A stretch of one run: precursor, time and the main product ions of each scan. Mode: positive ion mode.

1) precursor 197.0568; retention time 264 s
[160.0974, 2] [155.0543, 2] [151.1197, 2] [142.0859, 2] [140.0497, 2] [137.0541, 2] [127.0631, 2] [126.0292, 4] [111.0223, 2] [108.0106, 4] [98.9791, 2] [82.0416, 2] [60.0606, 2] [55.0208, 2] [44.0523, 100] [43.0194, 2] [42.0407, 2]

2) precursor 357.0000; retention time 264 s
[218.1420, 11] [179.0048, 100] [135.0152, 18] [119.9994, 3] [104.9712, 2] [102.9566, 2] [85.0354, 2]

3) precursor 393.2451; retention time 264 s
[393.2441, 100] [375.0644, 3] [276.1614, 6] [259.0761, 3] [241.0461, 3] [232.0361, 3] [215.1429, 3] [200.9823, 3] [179.0067, 31] [140.0729, 3] [135.0136, 6] [127.8611, 3] [124.0274, 3] [120.0025, 3] [119.0531, 3] [118.0906, 9] [111.0475, 3] [104.9755, 3] [96.0815, 3] [90.9144, 3] [83.0028, 3] [70.0678, 3]

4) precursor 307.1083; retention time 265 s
[214.0909, 10] [190.1105, 10] [182.0788, 10] [179.0048, 100] [175.0467, 5] [159.0306, 20] [157.0009, 5] [146.0784, 5] [143.0305, 5] [138.0248, 15] [135.0234, 5] [130.1018, 10] [129.1163, 10] [120.0164, 5] [119.0914, 15] [118.0890, 15] [113.0183, 5] [112.0910, 54] [110.0723, 5] [98.9805, 10] [84.0856, 5] [70.0678, 47]

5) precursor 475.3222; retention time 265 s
[475.3163, 100] [414.9828, 1] [358.2292, 1] [346.2140, 2] [295.0630, 1] [274.0660, 1] [257.1368, 1] [254.0365, 1] [253.0363, 1] [249.1573, 1] [156.0410, 1] [121.1042, 1] [118.0906, 2] [104.0546, 1] [98.9875, 1] [85.0444, 1]

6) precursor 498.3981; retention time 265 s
[475.3194, 28] [453.3340, 100] [435.3279, 19] [336.2230, 3] [210.1490, 3] [118.0890, 4]

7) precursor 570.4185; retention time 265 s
[453.3340, 12] [435.3396, 5] [371.2179, 5] [177.1147, 3] [133.0840, 5] [130.1018, 3] [118.0860, 100] [89.0681, 3]

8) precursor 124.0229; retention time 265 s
[42.0380, 100]

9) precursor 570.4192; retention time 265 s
[453.2714, 4] [371.2290, 6] [133.0938, 4] [130.0954, 4] [118.0876, 100] [101.0633, 4]

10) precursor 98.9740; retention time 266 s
[82.0671, 10] [80.9746, 10] [79.0602, 38] [77.0453, 10] [73.9586, 8] [71.9589, 29] [66.0558, 8] [65.0410, 8] [60.0650, 8] [58.0553, 8] [56.9704, 38] [54.9906, 100] [54.0010, 8] [53.0459, 29] [43.0232, 19] [42.0380, 29] [41.0426, 29]

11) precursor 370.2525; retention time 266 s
[353.1753, 6] [324.1103, 6] [256.0048, 6] [253.1729, 100] [252.1543, 6] [241.1204, 12] [238.0014, 6] [226.1468, 6] [209.1664, 6] [147.0414, 6] [144.1065, 12] [142.1010, 30] [140.0714, 24] [136.0787, 6] [130.0986, 6] [127.0980, 12] [123.0435, 6] [118.0876, 18] [114.0830, 6] [112.0910, 24] [96.0732, 6] [72.0842, 12]

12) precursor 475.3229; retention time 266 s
[475.3227, 100] [473.3058, 1] [458.3116, 1] [393.2499, 4] [358.1364, 1] [333.0638, 1] [310.0606, 1] [295.0559, 1] [256.9612, 1] [249.1331, 1] [178.9974, 1] [131.0991, 1] [130.0954, 1] [118.0891, 2]

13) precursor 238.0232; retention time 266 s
[220.1265, 33] [196.9131, 33] [194.1640, 33] [179.1590, 33] [179.0048, 33] [161.0875, 33] [147.0566, 33] [136.9209, 33] [121.0980, 33] [119.9933, 33] [119.0868, 67] [118.0906, 33] [97.0771, 33] [95.0498, 33] [87.0453, 67] [85.0315, 100] [73.0477, 67] [59.0509, 100] [57.0722, 33] [46.0690, 33] [44.0514, 33] [41.0399, 29]

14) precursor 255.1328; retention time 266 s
[138.0578, 100] [118.0860, 5] [94.0659, 5] [92.0515, 4]

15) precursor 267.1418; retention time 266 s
[178.0735, 6] [138.0562, 100] [130.0953, 4] [112.0910, 6] [94.0700, 3] [70.0689, 10]

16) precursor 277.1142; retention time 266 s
[277.1103, 2] [160.0369, 75] [140.0679, 34] [138.0578, 13] [118.0906, 5] [116.0471, 100] [98.9777, 14] [96.0842, 3]

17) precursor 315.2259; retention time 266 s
[282.0470, 100] [266.0299, 10] [208.0236, 5] [198.1514, 10] [184.0714, 5] [183.1136, 5] [170.1526, 10] [158.0415, 5] [157.0484, 5] [156.0410, 5] [138.0264, 10] [128.0757, 5] [120.1011, 10] [118.0890, 19] [114.0920, 5] [105.0359, 5] [101.1127, 5] [100.0782, 10] [88.1131, 5] [86.1026, 5] [73.0465, 5] [72.0889, 5]

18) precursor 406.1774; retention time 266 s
[289.0998, 8] [284.0068, 4] [282.0517, 8] [281.0637, 4] [266.0070, 4] [207.0276, 4] [195.0932, 4] [149.0520, 4] [147.0788, 8] [140.0696, 100] [130.0553, 4] [118.0921, 4] [100.9376, 3] [100.1147, 3] [96.0787, 8] [86.0987, 4] [85.0885, 3] [81.0555, 3] [73.0477, 3] [72.0817, 3] [70.0689, 3] [69.0318, 3]

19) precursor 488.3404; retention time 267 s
[476.3217, 18] [443.3276, 4] [429.2070, 4] [140.0713, 6] [118.0890, 100]

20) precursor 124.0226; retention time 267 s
[42.0370, 100]

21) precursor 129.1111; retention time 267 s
[70.0689, 100] [68.0557, 2] [55.0604, 2] [43.0572, 4] [42.0370, 4] [41.0390, 4]

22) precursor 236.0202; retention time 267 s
[192.0316, 12] [138.0562, 5] [119.0898, 91] [118.0890, 100] [98.9749, 34] [59.0769, 2] [58.0691, 10]

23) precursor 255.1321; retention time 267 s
[138.0578, 100] [118.0875, 3] [94.0686, 2] [92.0515, 2]

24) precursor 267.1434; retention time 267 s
[138.0562, 100] [130.0985, 6] [112.0895, 5] [70.0678, 7]

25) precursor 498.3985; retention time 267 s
[453.3369, 58] [435.3279, 17] [336.2178, 3] [160.0369, 54] [140.0679, 27] [138.0545, 7] [116.0501, 100] [96.0801, 5]

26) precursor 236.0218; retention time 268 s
[209.0037, 5] [192.0316, 27] [161.9877, 5] [138.0529, 14] [132.0130, 4] [120.9851, 4] [119.0899, 74] [118.0875, 100] [116.9860, 3] [99.0938, 3] [98.9777, 75] [94.0686, 4] [86.1026, 3] [59.0769, 3] [58.0681, 5] [54.9885, 4]

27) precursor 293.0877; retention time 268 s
[176.0093, 13] [156.0445, 4] [138.0562, 100] [132.0243, 21] [94.0673, 9]

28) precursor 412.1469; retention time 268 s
[231.1102, 2] [187.1230, 2] [152.0696, 5] [138.0578, 100] [94.0673, 15]

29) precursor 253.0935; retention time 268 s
[189.0754, 6] [174.0609, 2] [162.0539, 6] [161.0358, 2] [160.0405, 6] [142.0993, 6] [138.0562, 100] [134.0584, 2] [118.0860, 4] [116.0471, 20] [104.1077, 19] [102.0631, 4] [101.0605, 2] [98.9791, 8] [98.0697, 4] [94.0673, 4] [69.0458, 2] [67.0255, 2] [58.0745, 2] [56.9640, 2]

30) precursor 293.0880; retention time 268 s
[176.0130, 56] [173.0556, 4] [156.0463, 13] [138.0628, 4] [132.0243, 100] [112.0553, 5]

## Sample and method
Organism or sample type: Haliotis discus hannai
MS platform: ABI Sciex 5600 TripleTOF
Sample: treatment: 31 °C acute heat for 3 hours; material: hepatopancreas; method: positive ion mode, HILIC; acclimation: 30 °C for 62 days; chromatography: HILIC; Acquity UPLC BEH Amide (100 x 2.1mm, 1.7µm); heat exposure: group H exposure to 31°C for 3hours
Title: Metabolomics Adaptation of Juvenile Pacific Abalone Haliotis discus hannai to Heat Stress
